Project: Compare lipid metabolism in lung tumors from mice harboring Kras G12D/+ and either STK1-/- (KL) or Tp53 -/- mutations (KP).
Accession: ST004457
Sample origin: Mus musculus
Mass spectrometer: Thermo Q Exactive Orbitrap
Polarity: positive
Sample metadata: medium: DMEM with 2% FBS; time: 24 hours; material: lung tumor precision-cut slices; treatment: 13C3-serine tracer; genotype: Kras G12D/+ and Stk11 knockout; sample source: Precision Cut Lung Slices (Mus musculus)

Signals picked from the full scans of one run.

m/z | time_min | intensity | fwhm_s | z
1003.772 | 16.50 | 7.7e5 | 34 | -
1130.314 | 16.53 | 2.7e6 | 7 | -
979.815 | 16.53 | 7.7e5 | 18 | -
892.785 | 16.53 | 7.5e5 | 10 | -
923.746 | 16.53 | 7.0e5 | 11 | -
911.815 | 16.54 | 3.5e6 | 25 | -
954.838 | 16.54 | 3.2e6 | 40 | -
982.821 | 16.54 | 1.3e6 | 12 | -
686.619 | 16.55 | 1.0e6 | 14 | -
773.662 | 16.55 | 1.0e6 | 10 | -
864.749 | 16.55 | 7.3e5 | 14 | -
1131.313 | 16.55 | 2.6e6 | 6 | 1
670.634 | 16.55 | 9.1e5 | 7 | 1
829.691 | 16.55 | 8.0e5 | 6 | 1
999.820 | 16.56 | 6.1e6 | 34 | 1
1128.315 | 16.56 | 2.9e6 | 6 | 1
955.762 | 16.56 | 2.1e6 | 16 | -
911.863 | 16.56 | 1.6e6 | 31 | -
635.597 | 16.56 | 1.0e6 | 7 | -
1784.570 | 16.57 | 8.9e5 | 14 | -
943.814 | 16.57 | 8.4e5 | 19 | -
962.780 | 16.59 | 7.9e5 | 15 | -
938.779 | 16.59 | 7.1e5 | 6 | -
860.797 | 16.60 | 4.6e6 | 26 | -
529.497 | 16.60 | 3.5e6 | 7 | 1
625.518 | 16.60 | 1.4e6 | 26 | -
956.864 | 16.60 | 1.2e6 | 27 | -
842.768 | 16.60 | 1.0e6 | 17 | -
952.812 | 16.60 | 9.8e5 | 5 | -
919.715 | 16.61 | 6.5e6 | 27 | 1
891.781 | 16.61 | 1.2e6 | 27 | -
957.787 | 16.61 | 8.8e5 | 9 | -
537.524 | 16.62 | 2.6e6 | 24 | -
1785.496 | 16.62 | 1.9e6 | 17 | 1
955.841 | 16.62 | 7.4e6 | 108 | 1
910.812 | 16.62 | 7.2e6 | 27 | -
546.524 | 16.62 | 3.4e6 | 7 | 1
971.779 | 16.62 | 3.0e6 | 25 | -
1780.541 | 16.62 | 2.7e6 | 15 | 1
940.808 | 16.62 | 2.6e6 | 26 | 1
